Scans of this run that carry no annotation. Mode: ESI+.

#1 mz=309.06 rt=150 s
#m/e|Int.
291.07|51.07
290.37|22.30
265.14|23.62
263.14|15.03
253.02|11.66
240.96|100.00
236.08|27.78
234.97|23.49
234.04|18.58
123.02|12.08

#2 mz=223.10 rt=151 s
#m/e|Int.
222.99|12.37
207.06|17.97
204.94|100.00
199.00|15.76
195.03|28.37
180.96|55.13
178.98|23.35
177.01|66.36
164.95|13.48
88.87|20.84

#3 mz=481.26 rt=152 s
#m/e|Int.
463.24|100.00
462.43|46.78
437.22|72.51
436.24|15.94
435.27|14.95
420.24|11.57
419.26|10.45
413.03|10.53
393.18|12.06
375.17|10.69

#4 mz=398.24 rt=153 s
#m/e|Int.
398.27|55.42
384.21|33.03
383.21|100.00
382.22|67.58
381.12|31.74
371.02|73.93
316.17|28.39
315.13|75.59
313.14|20.54
299.18|23.57

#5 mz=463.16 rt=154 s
#m/e|Int.
447.13|71.63
446.33|60.55
421.16|91.16
420.21|36.67
419.19|100.00
393.22|63.72
391.16|30.25
349.18|56.40
338.16|60.01
337.12|40.33

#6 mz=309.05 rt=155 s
#m/e|Int.
291.03|43.38
290.40|15.15
280.84|17.31
264.93|29.79
263.02|12.79
252.87|14.39
241.07|100.00
236.19|26.83
235.12|18.96
123.00|11.58

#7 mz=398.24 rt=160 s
#m/e|Int.
398.23|47.90
384.26|30.47
383.18|100.00
382.13|66.55
381.08|34.91
371.17|71.53
352.99|23.46
316.19|25.12
315.13|71.34
299.18|23.12

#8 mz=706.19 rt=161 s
#m/e|Int.
687.31|38.82
663.39|27.51
661.33|21.91
631.30|20.42
617.35|20.81
563.29|30.08
547.31|57.03
517.25|30.47
503.21|31.59
463.23|100.00

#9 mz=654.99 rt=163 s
#m/e|Int.
645.17|14.01
637.35|34.67
636.36|100.00
635.67|12.02
622.44|15.21
611.30|16.93
610.33|17.25
609.20|13.24
607.97|11.76
595.34|14.11

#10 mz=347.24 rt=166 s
#m/e|Int.
330.20|24.67
329.13|68.07
328.51|26.10
319.04|23.47
303.16|83.40
301.15|23.27
287.18|40.31
261.15|100.00
184.99|67.63
140.06|18.66

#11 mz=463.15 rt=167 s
#m/e|Int.
447.07|78.81
446.18|49.98
421.22|50.49
420.26|29.52
419.16|100.00
393.20|45.09
377.21|25.78
375.17|25.68
349.17|44.14
338.13|48.29

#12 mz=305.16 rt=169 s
#m/e|Int.
288.26|15.03
287.10|91.70
286.18|45.31
276.89|18.57
261.06|22.44
256.25|100.00
249.09|92.04
212.19|76.12
158.98|19.26
122.01|35.25

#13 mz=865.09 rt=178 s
#m/e|Int.
847.40|34.28
846.33|32.01
821.38|17.91
820.40|17.98
695.38|27.25
678.37|20.65
677.36|100.00
636.32|31.86
635.28|18.47
595.32|17.46

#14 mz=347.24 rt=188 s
#m/e|Int.
330.29|30.27
328.97|89.50
319.03|16.96
303.12|77.15
301.05|31.86
287.16|36.30
278.82|13.98
261.08|100.00
185.01|48.61
140.05|20.40

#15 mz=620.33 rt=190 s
#m/e|Int.
603.22|100.00
602.43|47.73
577.27|39.77
576.37|25.34
575.30|25.83
563.39|45.00
547.29|73.97
463.24|67.92
420.19|39.70
419.18|66.36

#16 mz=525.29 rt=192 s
#m/e|Int.
507.26|100.00
506.50|41.19
481.24|91.99
479.10|19.52
464.28|15.01
437.22|15.50
419.09|11.74
393.22|10.84
306.97|70.95
303.02|23.23

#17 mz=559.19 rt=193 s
#m/e|Int.
542.04|16.87
541.09|79.64
540.22|81.88
515.27|20.43
514.34|27.88
513.09|25.49
490.88|36.84
389.21|65.62
371.18|97.36
331.10|100.00

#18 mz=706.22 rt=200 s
#m/e|Int.
687.42|49.39
663.42|31.96
617.31|23.52
563.27|78.27
547.30|93.41
545.32|25.02
517.24|36.74
507.30|21.77
503.23|33.25
463.21|100.00

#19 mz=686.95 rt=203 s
#m/e|Int.
669.29|100.00
668.30|59.33
650.30|33.18
643.30|27.05
642.32|38.72
640.27|29.96
628.38|47.78
599.43|31.84
459.30|29.22
419.32|27.29

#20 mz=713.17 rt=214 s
#m/e|Int.
695.35|24.39
694.40|34.74
681.40|11.60
680.39|100.00
679.68|13.98
669.35|11.59
601.27|17.96
552.30|19.95
463.26|19.92
419.33|12.00

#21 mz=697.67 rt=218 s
#m/e|Int.
697.34|16.10
680.35|14.88
679.34|100.00
665.32|13.26
653.32|11.25
551.30|6.51
527.24|6.79
509.25|33.11
508.26|7.98
419.30|12.78

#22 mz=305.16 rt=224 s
#m/e|Int.
287.13|85.40
286.36|47.58
261.08|19.14
257.21|15.59
256.25|100.00
248.99|71.14
245.11|15.97
212.14|72.61
121.93|32.71
90.93|13.64

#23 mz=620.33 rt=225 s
#m/e|Int.
603.19|100.00
602.22|53.12
589.34|23.11
577.26|40.80
563.29|41.82
547.31|56.79
463.28|68.07
433.21|25.34
420.19|32.32
419.20|71.24

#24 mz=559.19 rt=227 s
#m/e|Int.
540.92|100.00
523.28|26.78
515.15|17.91
514.16|14.20
512.89|18.62
471.42|10.24
389.19|23.32
371.14|44.56
349.26|11.43
331.15|39.11

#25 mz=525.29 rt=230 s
#m/e|Int.
507.28|100.00
506.48|33.69
481.27|77.64
480.50|18.58
479.13|17.46
464.30|17.29
463.23|11.52
437.30|16.89
307.00|58.20
303.07|21.18

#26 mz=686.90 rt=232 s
#m/e|Int.
669.35|100.00
668.44|90.48
650.38|32.45
643.29|36.74
628.35|44.17
599.33|27.42
525.29|39.31
487.24|26.07
459.33|40.58
419.18|42.29

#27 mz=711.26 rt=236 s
#m/e|Int.
693.36|28.20
692.44|30.52
679.39|100.00
678.43|19.58
667.40|17.15
653.38|20.95
636.36|34.94
551.27|67.82
522.29|19.92
508.29|18.31

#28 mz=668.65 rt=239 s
#m/e|Int.
650.48|6.48
649.34|18.16
636.35|10.58
635.33|100.00
623.36|7.06
609.17|8.00
579.26|6.73
551.32|5.97
508.28|5.64
507.27|23.99

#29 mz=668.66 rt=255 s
#m/e|Int.
651.26|12.34
650.33|15.59
649.37|18.05
636.33|31.37
635.30|100.00
623.31|8.42
621.73|9.53
609.30|7.82
507.28|19.38
419.26|7.19

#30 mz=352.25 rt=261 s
#m/e|Int.
342.46|28.81
334.98|19.84
334.15|78.32
333.31|57.42
305.20|30.69
282.14|70.65
278.22|100.00
211.01|28.83
210.02|34.64
123.03|35.30

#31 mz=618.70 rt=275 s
#m/e|Int.
601.18|21.94
600.24|32.37
587.31|14.89
575.48|12.82
571.99|14.45
531.35|17.30
499.50|13.05
459.17|27.78
419.23|100.00
375.18|28.37

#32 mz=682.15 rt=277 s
#m/e|Int.
664.34|22.27
663.35|62.35
649.33|29.00
645.37|22.77
637.37|24.10
607.34|23.23
551.29|24.41
525.33|27.47
508.31|32.37
507.29|100.00

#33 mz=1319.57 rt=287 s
#m/e|Int.
1319.73|19.81
1301.39|39.28
1300.27|21.57
1286.79|15.25
1275.57|19.40
1274.60|18.99
1231.75|33.01
1132.60|37.13
1131.48|100.00
1130.79|14.04

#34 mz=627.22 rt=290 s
#m/e|Int.
609.23|37.94
608.33|47.12
592.35|12.43
591.32|100.00
583.30|24.12
582.27|14.34
569.36|18.12
539.23|33.23
507.29|18.14
331.09|10.48

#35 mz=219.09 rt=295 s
#m/e|Int.
200.89|100.00
192.99|6.71
191.97|11.24
190.93|16.02
188.92|12.90
176.88|38.82
174.98|31.13
172.99|55.18
161.05|16.48
158.87|76.56

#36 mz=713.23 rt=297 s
#m/e|Int.
695.31|26.83
694.34|29.35
681.39|14.99
680.39|100.00
677.33|12.71
668.33|11.35
641.28|15.82
601.35|13.12
552.27|15.03
463.23|21.68

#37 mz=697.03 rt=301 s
#m/e|Int.
679.34|100.00
678.33|19.67
665.38|11.63
664.40|12.45
653.32|21.95
526.28|15.08
509.25|33.03
508.27|76.76
507.28|34.84
419.24|18.29

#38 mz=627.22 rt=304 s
#m/e|Int.
609.22|32.01
608.32|31.52
592.26|13.92
591.26|100.00
583.26|23.05
582.26|12.55
581.07|9.61
569.35|17.18
539.25|27.51
507.30|16.13

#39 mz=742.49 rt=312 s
#m/e|Int.
724.36|42.72
723.42|100.00
710.42|8.98
709.41|18.75
698.40|12.23
697.38|16.69
653.37|11.58
553.29|13.77
463.27|23.99
459.23|34.08

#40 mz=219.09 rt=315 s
#m/e|Int.
201.00|100.00
190.88|21.36
188.97|6.57
176.97|22.52
174.95|24.62
172.90|19.59
162.96|8.97
160.96|11.88
158.85|77.93
146.86|6.45

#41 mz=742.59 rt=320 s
#m/e|Int.
742.48|26.25
724.44|100.00
723.62|40.41
698.37|23.88
697.38|18.30
655.53|15.84
464.24|17.47
463.27|38.23
460.24|19.15
459.22|72.41

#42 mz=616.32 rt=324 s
#m/e|Int.
607.50|26.64
599.23|66.41
598.24|59.38
573.27|38.62
572.23|26.68
529.33|29.59
459.22|34.81
415.30|28.91
375.26|100.00
331.11|24.43

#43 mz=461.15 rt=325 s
#m/e|Int.
443.11|90.53
442.14|57.52
417.14|32.93
415.15|40.75
414.24|100.00
393.01|22.81
386.14|66.60
331.17|45.95
305.12|45.26
287.07|53.66

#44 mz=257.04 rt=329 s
#m/e|Int.
240.12|13.64
239.04|33.98
238.32|18.03
215.05|9.57
213.02|12.73
211.08|12.84
197.08|8.78
183.94|8.76
102.00|29.52
87.97|100.00

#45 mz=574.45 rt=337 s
#m/e|Int.
557.04|27.17
556.20|51.12
555.34|37.55
530.19|27.15
529.19|30.76
506.99|32.03
487.35|25.22
415.21|46.85
375.18|100.00
331.13|92.48

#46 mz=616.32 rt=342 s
#m/e|Int.
607.55|31.62
599.24|69.53
598.35|58.25
573.29|33.47
571.14|22.72
559.35|24.45
459.24|25.90
429.25|18.48
375.16|100.00
331.15|25.54

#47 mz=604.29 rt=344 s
#m/e|Int.
587.26|18.55
586.20|44.12
585.26|36.72
561.35|28.03
559.23|23.63
433.20|44.19
419.29|24.12
415.17|91.75
376.28|17.98
375.17|100.00

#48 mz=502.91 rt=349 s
#m/e|Int.
485.00|48.54
484.15|26.93
466.46|16.59
464.24|100.00
459.27|34.38
434.96|22.61
415.17|22.44
414.17|27.32
375.17|24.13
331.17|94.73

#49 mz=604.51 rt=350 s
#m/e|Int.
586.28|25.29
585.38|28.69
561.33|32.69
559.28|17.74
515.27|18.53
433.22|40.43
419.23|22.97
416.20|18.25
415.18|90.14
375.21|100.00

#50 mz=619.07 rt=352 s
#m/e|Int.
608.99|13.32
601.31|38.62
600.20|30.62
587.36|19.53
575.32|23.07
574.29|12.94
531.29|17.50
459.26|29.69
419.21|100.00
375.17|20.86

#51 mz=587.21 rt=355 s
#m/e|Int.
569.17|23.60
568.22|18.99
551.22|100.00
548.22|7.68
543.26|9.99
541.04|8.08
499.23|28.76
463.29|9.72
415.09|8.39
331.11|29.44

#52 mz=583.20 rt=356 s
#m/e|Int.
565.21|24.58
564.30|26.61
547.27|100.00
546.58|10.56
539.27|19.82
538.24|11.50
525.26|28.42
495.20|27.66
470.28|9.80
463.31|22.06

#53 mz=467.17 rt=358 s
#m/e|Int.
459.40|16.76
452.25|13.77
451.18|91.21
450.32|53.27
423.05|11.97
401.01|11.43
319.19|100.00
247.00|22.58
246.06|14.86
245.03|10.71

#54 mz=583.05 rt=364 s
#m/e|Int.
565.22|19.60
564.25|23.88
547.28|100.00
539.25|19.38
538.26|10.85
525.18|28.22
495.26|29.74
481.26|8.50
470.27|10.85
463.18|22.71

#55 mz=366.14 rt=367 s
#m/e|Int.
348.08|48.17
347.06|97.46
320.22|9.52
306.09|19.35
305.04|90.92
244.05|16.96
243.01|97.12
204.07|13.05
202.98|100.00
185.01|10.23

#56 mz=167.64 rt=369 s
#m/e|Int.
156.93|15.28
150.08|7.06
148.99|46.36
139.98|7.32
138.97|69.53
138.24|6.17
124.00|8.93
123.01|50.29
94.86|100.00
94.06|5.77

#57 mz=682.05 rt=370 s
#m/e|Int.
663.33|60.89
649.40|29.91
645.36|16.00
637.34|22.39
635.30|17.58
607.21|21.56
551.26|19.80
525.29|23.51
508.27|26.61
507.28|100.00

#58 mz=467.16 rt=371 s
#m/e|Int.
459.43|12.49
452.08|13.09
451.14|94.82
450.36|52.05
436.24|11.60
425.16|10.27
423.09|16.69
422.22|10.24
319.18|100.00
247.11|13.35

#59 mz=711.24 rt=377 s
#m/e|Int.
693.46|25.76
692.46|42.24
652.40|28.32
636.32|40.82
622.40|25.51
552.30|34.72
551.31|100.00
522.30|34.69
508.30|36.16
507.25|34.28

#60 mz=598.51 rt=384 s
#m/e|Int.
581.16|100.00
580.04|35.16
561.29|34.06
553.27|18.85
552.43|17.60
551.26|30.35
530.86|17.27
511.31|16.38
437.30|24.95
349.19|14.72

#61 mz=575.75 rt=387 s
#m/e|Int.
557.33|38.16
543.30|15.45
533.34|31.32
531.25|22.57
506.94|14.48
487.26|19.29
455.33|14.58
419.20|13.82
415.17|20.20
375.19|100.00

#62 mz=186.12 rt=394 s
#m/e|Int.
169.11|100.00
167.99|40.09
154.04|80.13
136.91|50.83
129.96|16.33
128.11|17.14
123.97|21.74
113.00|31.03
111.91|29.61
109.01|22.56

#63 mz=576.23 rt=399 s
#m/e|Int.
558.26|22.85
557.26|44.07
543.29|18.58
533.36|37.82
531.28|22.57
503.23|23.82
419.17|26.46
415.31|19.49
376.23|19.53
375.18|100.00

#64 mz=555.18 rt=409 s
#m/e|Int.
538.07|9.47
537.26|100.00
536.43|33.47
518.30|11.33
510.23|10.63
508.38|20.35
496.27|9.38
486.88|23.00
393.23|39.40
391.26|15.65

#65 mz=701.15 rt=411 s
#m/e|Int.
691.57|10.31
683.38|23.89
682.46|18.70
665.33|7.49
657.34|17.08
656.34|5.81
613.44|13.66
513.32|5.26
419.21|100.00
375.22|9.30

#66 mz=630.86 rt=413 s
#m/e|Int.
613.09|23.33
612.09|43.24
595.42|48.19
592.42|15.86
587.36|14.53
586.31|13.92
543.30|26.20
459.25|34.86
375.17|100.00
331.15|16.72

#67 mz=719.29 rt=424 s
#m/e|Int.
701.11|47.56
684.02|12.65
675.50|12.85
674.54|14.00
547.16|80.13
545.26|27.59
531.37|24.80
464.32|26.61
463.23|100.00
419.27|22.69

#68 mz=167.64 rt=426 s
#m/e|Int.
156.89|6.19
150.04|2.55
148.98|22.67
139.98|4.56
138.83|34.69
123.99|3.07
123.01|48.14
95.96|2.23
94.90|100.00
93.98|2.89

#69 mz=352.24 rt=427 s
#m/e|Int.
335.01|19.17
334.18|80.52
333.40|46.34
324.97|21.95
305.41|19.26
284.01|17.16
282.06|31.98
278.15|100.00
212.12|18.75
123.10|36.01

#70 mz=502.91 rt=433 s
#m/e|Int.
485.01|59.42
484.15|52.10
475.22|16.08
464.28|100.00
459.14|21.79
457.18|17.02
435.00|45.78
414.20|23.24
375.17|26.37
331.09|99.56

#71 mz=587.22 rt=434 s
#m/e|Int.
569.08|35.96
568.20|19.90
552.41|20.06
551.30|100.00
548.33|18.41
542.17|15.36
518.92|20.07
499.22|36.47
415.12|19.02
331.14|41.48

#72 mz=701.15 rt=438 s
#m/e|Int.
683.25|14.51
682.34|12.16
657.33|12.76
656.33|4.41
654.45|4.54
613.38|11.25
491.22|5.00
419.23|100.00
393.16|4.77
375.18|8.82

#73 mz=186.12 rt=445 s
#m/e|Int.
169.11|100.00
168.10|92.68
158.29|33.98
154.08|72.02
144.07|41.28
130.07|51.66
121.04|34.08
112.95|43.26
84.81|47.24
81.78|40.92

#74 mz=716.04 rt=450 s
#m/e|Int.
698.35|47.93
697.35|100.00
680.35|42.73
679.35|91.32
671.35|73.72
657.33|32.22
627.30|51.82
527.17|35.58
459.22|34.99
419.19|62.18

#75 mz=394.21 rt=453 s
#m/e|Int.
376.11|100.00
375.20|66.94
366.04|10.82
361.31|11.87
350.25|75.10
349.16|88.87
348.18|12.94
320.27|36.99
305.21|13.95
281.15|54.44

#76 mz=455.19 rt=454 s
#m/e|Int.
437.04|11.46
436.19|9.64
420.13|3.34
419.20|100.00
411.16|3.18
408.96|2.66
375.26|2.75
367.10|28.15
331.10|8.78
320.08|2.37

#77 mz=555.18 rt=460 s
#m/e|Int.
538.17|18.87
537.13|100.00
536.47|12.41
518.52|10.83
511.22|13.84
508.93|26.46
508.12|10.91
486.84|47.58
393.17|20.80
391.23|10.24

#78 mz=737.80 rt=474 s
#m/e|Int.
719.31|100.00
705.41|21.03
693.39|20.91
691.37|15.97
679.47|13.42
649.38|16.66
551.30|20.69
549.31|34.08
509.29|21.83
508.34|13.85

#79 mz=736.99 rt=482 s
#m/e|Int.
719.37|61.08
718.54|35.38
692.39|16.36
648.35|21.37
551.39|17.98
549.26|28.71
548.28|100.00
547.24|45.48
508.28|66.06
507.31|44.78

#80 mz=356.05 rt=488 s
#m/e|Int.
338.10|15.67
337.14|36.25
308.98|36.40
284.85|25.02
281.04|8.97
267.97|11.67
266.97|100.00
251.09|11.29
213.12|7.86
177.02|7.95

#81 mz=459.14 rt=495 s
#m/e|Int.
443.07|67.72
442.12|57.91
417.16|23.33
415.11|34.64
414.20|100.00
387.13|26.34
386.18|73.05
331.13|27.64
305.12|32.69
287.14|33.81

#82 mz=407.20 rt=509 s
#m/e|Int.
391.03|100.00
377.22|13.44
365.00|15.34
362.95|23.91
341.01|13.53
335.24|11.76
321.12|12.08
303.04|69.43
277.14|11.63
226.03|11.60

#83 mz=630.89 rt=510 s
#m/e|Int.
620.89|22.77
613.21|47.68
612.15|67.68
595.32|45.04
587.32|16.92
584.03|21.24
543.28|20.61
459.28|33.72
375.21|100.00
331.11|17.82

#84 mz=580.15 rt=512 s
#m/e|Int.
562.19|10.88
561.34|28.42
548.30|18.63
547.29|100.00
535.22|19.13
521.23|20.62
491.27|10.93
463.21|12.13
437.21|13.83
419.19|37.89

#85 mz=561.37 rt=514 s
#m/e|Int.
543.06|100.00
542.26|43.97
519.31|31.54
517.24|60.55
515.03|39.55
492.84|72.07
375.19|53.66
349.09|35.25
332.18|33.40
331.08|48.27

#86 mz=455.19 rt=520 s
#m/e|Int.
437.04|17.24
436.17|15.30
420.23|3.85
419.21|100.00
411.13|5.27
409.07|4.15
408.30|2.99
386.92|5.39
367.12|30.32
331.24|8.80

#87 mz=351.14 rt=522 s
#m/e|Int.
333.05|100.00
332.23|85.69
307.19|28.78
306.15|38.67
305.10|38.75
304.34|37.33
283.02|44.31
278.16|28.17
274.99|29.47
210.12|45.87

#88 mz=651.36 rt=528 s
#m/e|Int.
633.25|11.74
632.33|9.05
619.35|5.46
607.31|6.93
605.13|6.10
563.31|9.04
481.23|19.60
464.25|17.96
463.26|100.00
419.19|7.77

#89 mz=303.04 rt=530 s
#m/e|Int.
285.11|13.13
284.22|24.01
274.95|39.62
266.20|7.44
257.06|5.52
229.11|17.11
158.91|100.00
119.91|5.21
115.91|31.27
101.89|19.46

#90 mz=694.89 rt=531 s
#m/e|Int.
677.31|5.93
676.33|9.79
663.37|4.56
651.36|5.21
607.32|10.06
525.36|15.56
507.28|100.00
481.22|3.26
463.36|7.43
419.20|5.07

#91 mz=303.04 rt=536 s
#m/e|Int.
285.10|8.29
284.21|13.01
274.95|38.53
266.19|4.92
257.01|6.98
256.40|2.99
228.99|10.58
159.04|100.00
115.92|18.88
101.97|10.96

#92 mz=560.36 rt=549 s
#m/e|Int.
560.62|34.79
544.33|41.89
543.16|100.00
542.25|80.71
519.31|42.60
517.27|53.96
492.81|84.96
419.29|38.60
375.32|55.37
331.16|52.29

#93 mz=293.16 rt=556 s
#m/e|Int.
275.06|100.00
274.16|25.66
264.83|32.57
248.99|20.37
246.93|28.03
236.95|18.66
234.94|18.66
218.95|29.49
209.05|49.29
110.02|23.17

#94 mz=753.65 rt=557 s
#m/e|Int.
735.36|40.41
709.39|25.02
695.37|28.74
679.40|44.95
665.36|30.54
607.27|24.58
595.35|26.78
565.30|100.00
551.29|43.48
507.25|26.93

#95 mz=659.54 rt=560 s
#m/e|Int.
649.43|49.90
641.27|64.49
640.35|76.13
615.39|22.59
614.34|34.49
613.14|24.09
597.43|20.29
459.25|18.24
376.22|85.26
375.18|100.00

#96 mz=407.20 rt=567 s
#m/e|Int.
391.15|100.00
390.45|45.68
380.91|17.47
377.27|22.22
365.15|24.95
363.08|24.71
341.08|23.88
335.12|18.09
321.14|16.91
303.14|87.26

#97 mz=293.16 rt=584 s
#m/e|Int.
275.07|100.00
274.15|27.17
265.02|23.65
249.00|20.42
246.97|34.08
236.97|25.22
234.91|18.38
218.99|27.37
209.10|47.19
109.99|25.20

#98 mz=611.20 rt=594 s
#m/e|Int.
593.12|89.21
592.29|100.00
579.25|15.44
578.28|16.85
567.29|22.61
566.25|20.40
565.18|18.68
553.28|13.81
551.32|20.03
355.07|72.07

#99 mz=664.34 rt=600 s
#m/e|Int.
647.45|24.87
646.29|53.47
645.25|66.89
631.32|59.23
619.21|40.80
617.58|29.47
607.33|25.39
507.31|28.71
503.26|50.24
463.25|100.00

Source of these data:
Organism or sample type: Ralstonia solanacearum
Mass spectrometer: LTQ FT
Strain: GMI1000
Treatment: monoculture (grown alone)
Extract: butanol
Data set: Peanut Pathogen Interactions
